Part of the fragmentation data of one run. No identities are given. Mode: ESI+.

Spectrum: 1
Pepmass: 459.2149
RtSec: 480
peaks:
- {mz: 123.0413, intensity: 17}
- {mz: 123.0786, intensity: 12}
- {mz: 137.0558, intensity: 14}
- {mz: 165.0882, intensity: 30}
- {mz: 179.1021, intensity: 10}
- {mz: 181.0831, intensity: 9}
- {mz: 197.0764, intensity: 17}
- {mz: 237.1073, intensity: 11}
- {mz: 255.1172, intensity: 12}
- {mz: 457.3430, intensity: 100}

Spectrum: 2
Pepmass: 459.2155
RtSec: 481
peaks:
- {mz: 123.0402, intensity: 23}
- {mz: 123.0793, intensity: 18}
- {mz: 137.0558, intensity: 15}
- {mz: 165.0891, intensity: 39}
- {mz: 181.0829, intensity: 16}
- {mz: 237.1059, intensity: 14}
- {mz: 237.1429, intensity: 11}
- {mz: 255.1189, intensity: 22}
- {mz: 269.1368, intensity: 13}
- {mz: 457.3449, intensity: 100}

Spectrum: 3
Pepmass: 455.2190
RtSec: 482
peaks:
- {mz: 97.0629, intensity: 47}
- {mz: 121.0617, intensity: 53}
- {mz: 123.0401, intensity: 100}
- {mz: 137.0560, intensity: 52}
- {mz: 181.0801, intensity: 76}
- {mz: 181.1200, intensity: 46}
- {mz: 209.0757, intensity: 77}
- {mz: 235.1289, intensity: 44}
- {mz: 237.1079, intensity: 82}
- {mz: 255.1156, intensity: 44}

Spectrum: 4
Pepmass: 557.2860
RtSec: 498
peaks:
- {mz: 123.0400, intensity: 48}
- {mz: 123.0779, intensity: 28}
- {mz: 181.0824, intensity: 51}
- {mz: 195.0975, intensity: 34}
- {mz: 197.0768, intensity: 34}
- {mz: 209.0766, intensity: 29}
- {mz: 237.1055, intensity: 38}
- {mz: 295.1454, intensity: 41}
- {mz: 554.3655, intensity: 100}
- {mz: 554.8634, intensity: 62}

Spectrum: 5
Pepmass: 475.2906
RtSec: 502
peaks:
- {mz: 123.0406, intensity: 14}
- {mz: 137.0562, intensity: 13}
- {mz: 197.0769, intensity: 15}
- {mz: 251.0433, intensity: 99}
- {mz: 252.0464, intensity: 19}
- {mz: 255.1185, intensity: 14}
- {mz: 307.1063, intensity: 100}
- {mz: 308.1077, intensity: 24}
- {mz: 363.1675, intensity: 80}
- {mz: 364.1729, intensity: 22}

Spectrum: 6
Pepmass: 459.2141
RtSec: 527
peaks:
- {mz: 123.0390, intensity: 46}
- {mz: 123.0796, intensity: 28}
- {mz: 137.0557, intensity: 23}
- {mz: 138.0625, intensity: 16}
- {mz: 165.0890, intensity: 100}
- {mz: 179.1020, intensity: 20}
- {mz: 181.0820, intensity: 21}
- {mz: 195.0963, intensity: 18}
- {mz: 197.0755, intensity: 20}
- {mz: 255.1169, intensity: 24}

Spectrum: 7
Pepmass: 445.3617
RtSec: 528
peaks:
- {mz: 123.0397, intensity: 16}
- {mz: 123.0795, intensity: 12}
- {mz: 137.0558, intensity: 15}
- {mz: 149.0952, intensity: 14}
- {mz: 165.0891, intensity: 100}
- {mz: 177.0885, intensity: 17}
- {mz: 197.0781, intensity: 14}
- {mz: 237.1111, intensity: 12}
- {mz: 255.1157, intensity: 13}
- {mz: 443.2203, intensity: 12}

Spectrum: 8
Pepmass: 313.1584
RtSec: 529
peaks:
- {mz: 95.0839, intensity: 53}
- {mz: 97.0632, intensity: 44}
- {mz: 121.0994, intensity: 38}
- {mz: 123.0418, intensity: 100}
- {mz: 123.0788, intensity: 80}
- {mz: 123.1158, intensity: 32}
- {mz: 125.0947, intensity: 37}
- {mz: 181.0810, intensity: 50}
- {mz: 253.1387, intensity: 35}
- {mz: 311.1789, intensity: 69}

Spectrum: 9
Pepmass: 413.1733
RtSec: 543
peaks:
- {mz: 95.0842, intensity: 15}
- {mz: 109.0999, intensity: 26}
- {mz: 123.0416, intensity: 24}
- {mz: 123.0775, intensity: 30}
- {mz: 151.0740, intensity: 100}
- {mz: 181.0830, intensity: 24}
- {mz: 191.1046, intensity: 26}
- {mz: 209.0757, intensity: 48}
- {mz: 223.0923, intensity: 31}
- {mz: 255.1186, intensity: 21}

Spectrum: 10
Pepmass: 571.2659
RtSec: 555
peaks:
- {mz: 123.0394, intensity: 100}
- {mz: 137.0557, intensity: 37}
- {mz: 181.0824, intensity: 52}
- {mz: 195.0964, intensity: 35}
- {mz: 197.0761, intensity: 38}
- {mz: 209.0759, intensity: 32}
- {mz: 237.1062, intensity: 39}
- {mz: 295.1473, intensity: 30}
- {mz: 309.1274, intensity: 31}
- {mz: 329.1517, intensity: 49}

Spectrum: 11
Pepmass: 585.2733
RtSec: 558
peaks:
- {mz: 123.0401, intensity: 8}
- {mz: 137.0542, intensity: 5}
- {mz: 181.0813, intensity: 5}
- {mz: 195.0958, intensity: 5}
- {mz: 209.0769, intensity: 6}
- {mz: 237.1080, intensity: 5}
- {mz: 299.1356, intensity: 100}
- {mz: 300.1377, intensity: 20}
- {mz: 301.1504, intensity: 14}
- {mz: 329.1552, intensity: 6}

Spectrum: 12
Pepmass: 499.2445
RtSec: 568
peaks:
- {mz: 123.0397, intensity: 100}
- {mz: 181.0812, intensity: 56}
- {mz: 193.0815, intensity: 40}
- {mz: 195.0970, intensity: 52}
- {mz: 197.0774, intensity: 35}
- {mz: 209.0750, intensity: 47}
- {mz: 235.1259, intensity: 39}
- {mz: 237.1074, intensity: 60}
- {mz: 251.1211, intensity: 36}
- {mz: 255.1163, intensity: 52}

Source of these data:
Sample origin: Homo sapiens
Acquired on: maXis
Material: feces (swab extract)
Extract: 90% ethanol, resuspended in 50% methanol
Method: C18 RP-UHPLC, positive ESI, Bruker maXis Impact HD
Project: feeding study
